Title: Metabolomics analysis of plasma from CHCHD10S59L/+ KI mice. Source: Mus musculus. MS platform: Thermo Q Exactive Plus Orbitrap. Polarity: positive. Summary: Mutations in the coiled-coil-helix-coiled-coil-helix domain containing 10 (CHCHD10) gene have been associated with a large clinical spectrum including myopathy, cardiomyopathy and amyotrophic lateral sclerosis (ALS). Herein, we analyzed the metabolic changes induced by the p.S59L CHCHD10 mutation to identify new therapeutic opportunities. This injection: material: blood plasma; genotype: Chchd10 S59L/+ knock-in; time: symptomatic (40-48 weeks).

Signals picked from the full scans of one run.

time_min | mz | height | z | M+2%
10.09 | 127.051 | 5.8e5 | - | -
10.09 | 124.087 | 3.8e5 | - | -
10.09 | 59.073 | 7.1e5 | - | -
10.09 | 582.321 | 5.8e5 | - | -
10.09 | 60.081 | 4.0e5 | - | -
10.09 | 106.087 | 1.7e6 | - | -
10.09 | 558.321 | 7.6e5 | 1 | -
10.10 | 60.081 | 6.1e5 | - | -
10.10 | 118.053 | 4.0e5 | - | -
10.10 | 136.112 | 3.9e5 | - | -
10.10 | 184.095 | 3.7e5 | - | -
10.11 | 163.110 | 2.6e6 | - | -
10.11 | 122.097 | 2.3e6 | - | -
10.11 | 560.336 | 2.0e6 | 1 | -
10.11 | 175.108 | 8.6e5 | - | -
10.11 | 85.029 | 4.8e5 | - | -
10.11 | 578.347 | 4.5e5 | 1 | -
10.12 | 102.092 | 2.6e6 | 1 | -
10.12 | 103.040 | 1.2e6 | - | -
10.12 | 110.009 | 1.4e6 | - | -
10.12 | 164.119 | 1.3e6 | - | -
10.12 | 118.053 | 9.8e5 | - | -
10.12 | 323.218 | 8.2e5 | - | -
10.13 | 160.134 | 3.6e5 | - | -
10.13 | 118.120 | 1.8e6 | - | -
10.13 | 60.045 | 4.9e5 | - | -
10.14 | 319.224 | 1.9e6 | - | -
10.14 | 59.074 | 1.4e6 | - | -
10.14 | 162.057 | 5.6e5 | - | -
10.14 | 364.066 | 5.1e5 | - | -
10.14 | 112.076 | 7.5e5 | - | -
10.14 | 86.061 | 6.7e5 | - | -
10.14 | 282.280 | 4.0e5 | - | -
10.14 | 299.161 | 3.6e5 | - | -
10.15 | 74.061 | 6.5e5 | - | -
10.15 | 538.352 | 1.8e6 | - | -
10.16 | 280.196 | 1.4e6 | - | -
10.16 | 176.140 | 4.0e5 | - | -
10.16 | 562.351 | 4.3e5 | - | -
10.16 | 159.115 | 4.2e5 | - | -
10.17 | 297.179 | 1.5e6 | - | -
10.17 | 255.134 | 1.2e6 | - | -
10.17 | 273.122 | 1.2e6 | - | -
10.17 | 315.229 | 5.7e5 | - | -
10.17 | 539.355 | 5.2e5 | - | -
10.17 | 196.074 | 3.7e5 | - | -
10.17 | 180.100 | 4.4e5 | - | -
10.17 | 136.022 | 3.8e5 | - | -
10.17 | 136.062 | 4.7e5 | - | -
10.17 | 370.053 | 4.5e5 | - | -
10.18 | 128.020 | 1.2e6 | - | -
10.18 | 61.041 | 7.3e5 | - | -
10.18 | 59.074 | 1.3e6 | - | -
10.18 | 100.076 | 5.0e5 | - | -
10.19 | 189.124 | 5.5e5 | - | -
10.19 | 184.072 | 4.5e5 | - | -
10.19 | 124.087 | 3.8e5 | - | -
10.20 | 196.097 | 5.3e5 | - | -
10.20 | 118.060 | 4.2e5 | - | -
10.20 | 83.061 | 1.6e6 | - | -
10.20 | 262.129 | 4.5e5 | - | -
10.21 | 59.074 | 5.6e5 | - | -
10.22 | 560.336 | 6.3e5 | 1 | -
10.23 | 104.108 | 2.6e6 | - | -
10.23 | 204.124 | 1.2e6 | 1 | -
10.23 | 249.153 | 6.2e5 | - | -
10.23 | 279.171 | 3.7e5 | - | -
10.24 | 174.113 | 5.6e5 | - | -
10.25 | 61.041 | 6.8e5 | - | -
10.25 | 152.071 | 1.1e6 | 1 | -
10.25 | 72.082 | 6.5e5 | - | -
10.25 | 86.061 | 6.0e5 | - | -
10.26 | 664.384 | 7.5e5 | - | -
10.26 | 558.321 | 6.0e5 | 1 | -
10.27 | 86.061 | 6.0e5 | - | -
10.27 | 512.336 | 2.6e6 | 1 | 6
10.27 | 537.340 | 2.2e6 | - | -
10.27 | 88.076 | 1.8e6 | - | -
10.27 | 130.050 | 5.1e5 | - | -
10.29 | 538.342 | 3.6e5 | - | -
10.29 | 176.128 | 6.9e5 | 1 | -
10.29 | 60.045 | 4.4e5 | - | -
10.29 | 70.066 | 3.9e5 | - | -
10.30 | 74.097 | 9.2e5 | - | -
10.30 | 72.082 | 7.2e5 | - | -
10.31 | 268.165 | 6.6e5 | - | -
10.32 | 213.124 | 5.4e5 | - | -
10.32 | 58.066 | 4.0e5 | - | -
10.33 | 267.664 | 2.4e6 | 1 | -
10.33 | 189.124 | 1.7e6 | - | -
10.33 | 556.303 | 4.2e5 | - | -
10.34 | 141.066 | 1.2e6 | - | -
10.34 | 192.062 | 6.7e5 | - | -
10.35 | 70.066 | 4.5e5 | - | -
10.35 | 58.066 | 7.2e5 | - | -
10.36 | 84.081 | 7.9e5 | - | -
10.36 | 86.061 | 6.3e5 | - | -
10.37 | 166.084 | 1.9e6 | 1 | -
10.37 | 518.325 | 1.6e6 | 1 | 10
10.37 | 145.099 | 1.6e6 | - | -
10.37 | 129.066 | 1.4e6 | 1 | -
10.37 | 119.090 | 1.3e6 | - | -
10.37 | 287.197 | 1.2e6 | 1 | -
10.37 | 182.058 | 7.7e5 | 1 | -
10.37 | 114.092 | 6.6e5 | - | -
10.37 | 265.203 | 5.5e5 | 1 | -
10.37 | 259.666 | 1.5e6 | 2 | -
10.37 | 547.387 | 8.8e5 | 1 | -
10.37 | 267.134 | 7.2e5 | 1 | -
10.37 | 60.045 | 4.3e5 | - | -
10.38 | 84.081 | 7.6e5 | - | -
10.38 | 224.627 | 4.0e5 | - | -
10.38 | 83.061 | 1.3e6 | - | -
10.38 | 151.116 | 4.8e5 | - | -
10.39 | 61.041 | 6.4e5 | - | -
10.40 | 72.082 | 6.7e5 | - | -
10.40 | 511.324 | 6.1e5 | - | -
10.40 | 574.315 | 4.2e5 | 1 | -
10.42 | 198.088 | 2.4e6 | 1 | -
10.44 | 86.061 | 5.5e5 | - | -
10.44 | 152.037 | 3.6e5 | - | -
10.44 | 572.298 | 1.1e6 | 1 | -
10.44 | 588.272 | 4.4e5 | 1 | -
10.45 | 538.353 | 1.6e6 | 1 | 6
10.45 | 130.050 | 4.1e5 | - | -
10.46 | 72.082 | 7.1e5 | - | -
10.46 | 508.305 | 5.3e5 | 1 | -
10.48 | 510.320 | 2.5e6 | - | -
10.48 | 70.066 | 6.8e5 | - | -
10.49 | 152.071 | 5.4e5 | - | -
10.49 | 533.371 | 4.0e5 | 1 | -
10.50 | 566.311 | 4.5e5 | 1 | -
10.50 | 191.103 | 1.1e6 | 1 | -
10.50 | 70.066 | 7.6e5 | - | -
10.50 | 72.045 | 4.0e5 | - | -
10.51 | 197.090 | 5.9e5 | 1 | -
10.51 | 112.076 | 1.1e6 | - | -
10.51 | 86.061 | 6.0e5 | - | -
10.52 | 204.124 | 1.1e6 | - | -
10.52 | 114.067 | 6.8e5 | 1 | -
10.52 | 564.295 | 4.8e5 | 1 | -
10.53 | 650.369 | 1.1e6 | 1 | -
10.53 | 219.098 | 6.1e5 | 1 | -
10.53 | 74.097 | 8.7e5 | - | -
10.56 | 61.041 | 5.4e5 | - | -
10.57 | 88.076 | 1.7e6 | - | -
10.57 | 590.310 | 1.7e6 | 1 | -
10.57 | 114.067 | 5.9e5 | - | -
10.57 | 130.050 | 5.1e5 | - | -
10.58 | 261.145 | 3.8e5 | - | -
10.59 | 508.305 | 1.4e6 | 1 | -
10.60 | 592.326 | 1.1e6 | - | -
10.60 | 265.155 | 3.6e5 | - | -
10.61 | 61.041 | 6.1e5 | - | -
10.62 | 114.092 | 5.0e5 | - | -
10.62 | 190.119 | 1.2e6 | - | -
10.63 | 129.066 | 3.6e5 | - | -
10.64 | 549.303 | 4.3e5 | - | -
10.65 | 130.050 | 7.8e5 | - | -
10.66 | 548.300 | 1.7e6 | - | -
10.66 | 512.336 | 1.0e6 | 1 | 7
10.68 | 102.056 | 9.8e5 | 1 | -
10.68 | 130.050 | 9.4e5 | - | -
10.68 | 195.074 | 4.6e5 | - | -
10.69 | 61.041 | 5.6e5 | - | -
10.70 | 86.061 | 6.8e5 | - | -
10.70 | 590.310 | 1.4e6 | 1 | -
10.71 | 201.124 | 6.2e5 | 1 | -
10.72 | 166.087 | 2.0e6 | 1 | -
10.72 | 179.005 | 1.9e6 | 1 | -
10.73 | 525.834 | 5.1e5 | 2 | -
10.73 | 566.311 | 1.3e6 | 1 | -
10.74 | 114.092 | 6.1e5 | - | -
10.75 | 86.061 | 8.1e5 | - | -
10.76 | 72.082 | 6.8e5 | - | -
10.76 | 113.072 | 2.5e6 | 1 | -
10.76 | 70.066 | 1.6e6 | 1 | -
10.76 | 576.332 | 8.4e5 | 1 | -
10.76 | 534.320 | 5.8e5 | 1 | -
10.77 | 574.314 | 1.2e6 | 1 | -
10.77 | 590.287 | 7.9e5 | 1 | 10
10.77 | 115.087 | 7.2e5 | 1 | -
10.77 | 143.082 | 2.0e6 | 1 | -
10.77 | 114.056 | 7.3e5 | 1 | -
10.77 | 510.320 | 3.6e5 | 1 | -
10.78 | 187.145 | 9.0e5 | - | -
10.78 | 86.061 | 8.7e5 | - | -
10.78 | 496.341 | 9.7e5 | 1 | -
10.79 | 114.067 | 5.3e5 | - | -
10.82 | 230.151 | 6.7e5 | 1 | -
10.84 | 130.050 | 4.3e5 | - | -
10.85 | 86.061 | 9.4e5 | 1 | -
10.85 | 694.432 | 5.4e5 | 1 | 11
10.87 | 112.076 | 5.3e5 | - | -
10.87 | 525.834 | 4.9e5 | 2 | -
10.88 | 178.087 | 5.7e5 | 1 | -
10.89 | 511.818 | 1.1e6 | 2 | -
10.90 | 112.076 | 5.8e5 | 1 | -
10.91 | 74.097 | 9.1e5 | - | -
10.91 | 229.119 | 8.3e5 | 1 | -
10.94 | 614.348 | 5.6e5 | 2 | -
10.98 | 550.315 | 1.0e6 | 1 | -
10.98 | 482.253 | 4.5e5 | 1 | -
10.99 | 568.327 | 6.5e5 | 1 | -
10.99 | 249.109 | 6.2e5 | - | -
10.99 | 74.061 | 5.3e5 | - | -
10.99 | 229.155 | 2.5e6 | 1 | -
10.99 | 566.311 | 1.8e6 | 1 | -
10.99 | 234.098 | 1.4e6 | - | -
10.99 | 455.140 | 1.1e6 | 1 | -
10.99 | 61.041 | 5.4e5 | - | -
10.99 | 594.342 | 4.6e5 | - | -
10.99 | 130.050 | 4.3e5 | - | -
10.99 | 273.109 | 4.1e5 | 1 | -
11.00 | 262.140 | 5.8e5 | 1 | -
11.00 | 60.045 | 4.8e5 | - | -
11.00 | 99.092 | 4.0e5 | - | -
11.01 | 291.119 | 9.8e5 | - | -
11.01 | 74.061 | 5.8e5 | - | -
11.01 | 584.068 | 4.1e5 | 1 | -
11.01 | 199.072 | 2.4e6 | 1 | -
11.01 | 433.158 | 1.8e6 | 1 | 5
11.01 | 114.092 | 5.9e5 | - | -
11.01 | 778.162 | 4.0e5 | 1 | -
11.02 | 511.818 | 1.1e6 | 2 | -
11.02 | 496.341 | 8.1e5 | 1 | -
11.02 | 120.102 | 4.5e5 | - | -
11.02 | 149.024 | 4.4e5 | 1 | 52
11.02 | 83.061 | 2.0e6 | 1 | -
11.02 | 145.097 | 1.5e6 | - | -
11.02 | 564.295 | 1.1e6 | 1 | -
11.02 | 74.024 | 1.1e6 | - | -
11.02 | 75.027 | 6.6e5 | - | -
11.02 | 252.108 | 3.7e5 | - | -
11.03 | 218.080 | 1.4e6 | - | -
11.03 | 173.092 | 6.6e5 | - | -
11.03 | 61.041 | 4.9e5 | - | -
11.03 | 235.093 | 3.6e5 | - | -
11.04 | 215.067 | 5.4e5 | - | -
11.04 | 294.102 | 4.4e5 | - | -
11.04 | 144.982 | 3.9e5 | - | -
11.04 | 74.061 | 5.8e5 | - | -
11.04 | 74.097 | 5.8e5 | - | -
11.04 | 498.357 | 4.7e5 | 1 | -
11.05 | 83.061 | 1.2e6 | - | -
11.05 | 300.025 | 4.6e5 | - | -
11.05 | 61.041 | 6.1e5 | - | -
11.06 | 294.130 | 4.2e5 | - | -
11.07 | 74.097 | 6.9e5 | - | -
11.07 | 708.041 | 6.9e5 | - | -
11.07 | 154.991 | 3.9e5 | - | -
11.07 | 691.014 | 1.9e6 | 1 | 13
11.07 | 141.959 | 7.3e5 | - | -
11.08 | 182.986 | 1.4e6 | - | -
11.08 | 598.337 | 5.1e5 | - | -
11.08 | 113.964 | 5.2e5 | - | -
11.08 | 348.014 | 7.7e5 | - | -
11.10 | 61.041 | 5.7e5 | - | -
11.14 | 568.326 | 1.0e6 | - | -
11.15 | 112.076 | 5.5e5 | - | -
11.17 | 652.384 | 4.5e5 | 1 | -
11.17 | 384.216 | 1.4e6 | 1 | -
11.17 | 464.242 | 4.0e5 | 1 | -
11.18 | 61.041 | 5.3e5 | - | -
11.22 | 590.311 | 1.0e6 | - | -
11.22 | 141.959 | 4.6e5 | - | -
11.22 | 205.082 | 1.1e6 | 1 | -
11.23 | 496.341 | 4.5e5 | - | -
11.23 | 61.041 | 5.5e5 | - | -
11.26 | 86.061 | 6.0e5 | - | -
11.30 | 454.222 | 5.1e5 | 1 | -
11.32 | 568.326 | 2.0e6 | 1 | -
11.33 | 119.090 | 5.5e5 | - | -
11.34 | 440.242 | 1.0e6 | 1 | -
11.35 | 480.237 | 1.0e6 | - | -
11.35 | 198.088 | 4.8e5 | - | -
11.35 | 112.076 | 5.4e5 | - | -
11.36 | 604.409 | 8.9e5 | 1 | 9
11.40 | 217.155 | 4.6e5 | - | -
11.41 | 532.305 | 4.2e5 | 1 | -
11.43 | 266.656 | 5.5e5 | 2 | -
11.43 | 132.066 | 8.5e5 | - | -
11.43 | 61.041 | 5.4e5 | - | -
11.43 | 119.090 | 5.1e5 | - | -
11.44 | 275.662 | 6.2e5 | 2 | -
11.44 | 114.092 | 5.3e5 | - | -
11.44 | 590.311 | 4.9e5 | - | -
11.44 | 450.226 | 1.8e6 | 1 | 6
11.44 | 592.327 | 3.7e5 | 1 | -
11.45 | 146.981 | 3.9e5 | - | -
11.45 | 160.061 | 2.5e6 | 1 | -
11.45 | 229.119 | 2.3e6 | 1 | -
11.45 | 235.093 | 2.1e6 | - | -
11.45 | 247.093 | 5.4e5 | 1 | -
11.46 | 61.041 | 5.5e5 | - | -
11.46 | 86.061 | 6.2e5 | - | -
11.46 | 102.056 | 4.1e5 | - | -
11.47 | 132.066 | 9.9e5 | - | -
11.47 | 144.983 | 7.0e5 | - | -
11.47 | 112.076 | 6.1e5 | - | -
11.47 | 70.066 | 4.0e5 | - | -
11.48 | 143.082 | 1.1e6 | 1 | -
11.48 | 61.041 | 5.1e5 | - | -
11.49 | 480.237 | 4.6e5 | 1 | -
11.50 | 466.222 | 6.8e5 | 1 | -
11.50 | 448.211 | 6.6e5 | 1 | -
11.50 | 152.071 | 5.6e5 | - | -
11.50 | 550.315 | 6.0e5 | 1 | -
11.51 | 505.330 | 3.9e5 | 2 | -
11.52 | 566.311 | 4.9e5 | 1 | -
11.52 | 112.076 | 5.7e5 | - | -
11.52 | 464.242 | 3.7e5 | 1 | -
11.53 | 504.829 | 6.8e5 | - | -
11.53 | 120.102 | 3.9e5 | - | -
11.54 | 119.090 | 5.3e5 | - | -
11.54 | 61.041 | 5.3e5 | - | -
11.56 | 112.076 | 5.4e5 | - | -
11.56 | 216.064 | 8.5e5 | 1 | -
11.59 | 438.227 | 1.9e6 | 1 | 3
11.60 | 61.041 | 5.3e5 | - | -
11.62 | 462.227 | 3.7e5 | 1 | -
11.63 | 61.041 | 5.5e5 | - | -
11.63 | 112.076 | 5.2e5 | - | -
11.64 | 212.104 | 1.3e6 | 1 | -
11.64 | 367.993 | 5.2e5 | - | -
11.64 | 286.141 | 4.7e5 | 1 | -
11.64 | 100.076 | 4.2e5 | - | -
11.65 | 466.221 | 5.5e5 | 1 | -
11.65 | 114.092 | 5.1e5 | - | -
11.65 | 426.226 | 4.0e5 | 1 | -
11.66 | 442.221 | 1.7e6 | 1 | -
11.70 | 496.341 | 5.5e5 | - | -
11.72 | 691.014 | 6.5e5 | - | -
11.72 | 114.092 | 5.1e5 | - | -
11.72 | 608.321 | 4.4e5 | - | -
11.72 | 86.061 | 5.3e5 | - | -
11.74 | 61.041 | 5.5e5 | - | -
11.76 | 141.066 | 1.5e6 | 1 | -
11.77 | 424.211 | 4.5e5 | - | -
11.79 | 86.061 | 5.8e5 | - | -
11.80 | 496.341 | 3.6e5 | - | -
11.82 | 61.041 | 5.6e5 | - | -
11.83 | 490.818 | 5.4e5 | - | -
11.84 | 434.195 | 6.7e5 | 1 | -
11.85 | 119.090 | 4.6e5 | - | -
11.86 | 428.206 | 6.7e5 | 1 | -
11.88 | 440.242 | 5.2e5 | 1 | -
11.91 | 112.076 | 5.4e5 | - | -
11.91 | 61.041 | 5.6e5 | - | -
11.92 | 74.097 | 8.2e5 | 1 | -
11.93 | 483.805 | 7.8e5 | 2 | -
11.94 | 132.077 | 1.1e6 | 1 | -
11.94 | 489.805 | 7.9e5 | 2 | -
11.95 | 119.090 | 4.8e5 | 1 | -
11.96 | 482.779 | 4.8e5 | 2 | -
11.97 | 571.345 | 3.9e5 | 1 | -
11.97 | 440.242 | 3.7e5 | 1 | -
11.99 | 570.342 | 1.4e6 | - | -
11.99 | 114.092 | 5.3e5 | - | -
12.02 | 212.103 | 7.1e5 | 1 | -
12.02 | 112.076 | 5.3e5 | - | -
12.04 | 468.237 | 2.0e6 | 1 | 4
12.04 | 61.041 | 5.5e5 | - | -
12.04 | 438.226 | 4.4e5 | - | -
12.04 | 184.074 | 3.9e5 | - | -
12.06 | 241.155 | 6.9e5 | 1 | -
12.07 | 147.077 | 4.3e5 | - | -
12.08 | 495.787 | 4.4e5 | 2 | -
12.10 | 229.130 | 4.2e5 | 1 | -
12.11 | 315.153 | 4.9e5 | 1 | -
12.11 | 456.782 | 5.4e5 | 2 | -
12.12 | 61.041 | 5.3e5 | - | -
12.12 | 420.179 | 3.6e5 | 1 | -
12.14 | 474.782 | 1.7e6 | 2 | -
12.14 | 483.787 | 4.2e5 | 2 | -
12.15 | 61.041 | 5.4e5 | - | -
12.16 | 86.061 | 5.3e5 | - | -
12.21 | 112.076 | 5.2e5 | - | -
12.22 | 86.061 | 5.5e5 | - | -
12.22 | 470.792 | 4.3e5 | - | -
12.24 | 469.789 | 2.4e6 | 2 | -
12.26 | 61.041 | 5.1e5 | - | -
12.26 | 184.074 | 5.4e5 | - | -
12.26 | 448.784 | 3.9e5 | 2 | -
12.29 | 86.061 | 5.3e5 | - | -
12.32 | 74.097 | 8.6e5 | - | -
12.32 | 114.092 | 5.5e5 | - | -
12.33 | 468.781 | 8.1e5 | 2 | -
12.36 | 441.758 | 1.6e6 | 2 | -
12.36 | 461.774 | 1.5e6 | 2 | -
12.36 | 476.779 | 4.2e5 | - | -
12.36 | 61.041 | 5.5e5 | - | -
12.39 | 130.050 | 3.6e5 | - | -
12.40 | 414.190 | 6.3e5 | 1 | -
12.42 | 248.114 | 6.6e5 | 1 | -
12.43 | 205.083 | 2.0e6 | 1 | -
12.43 | 130.050 | 5.8e5 | - | -
12.44 | 408.180 | 9.0e5 | 1 | -
12.49 | 483.787 | 8.6e5 | 2 | -
12.49 | 440.750 | 7.6e5 | 2 | -
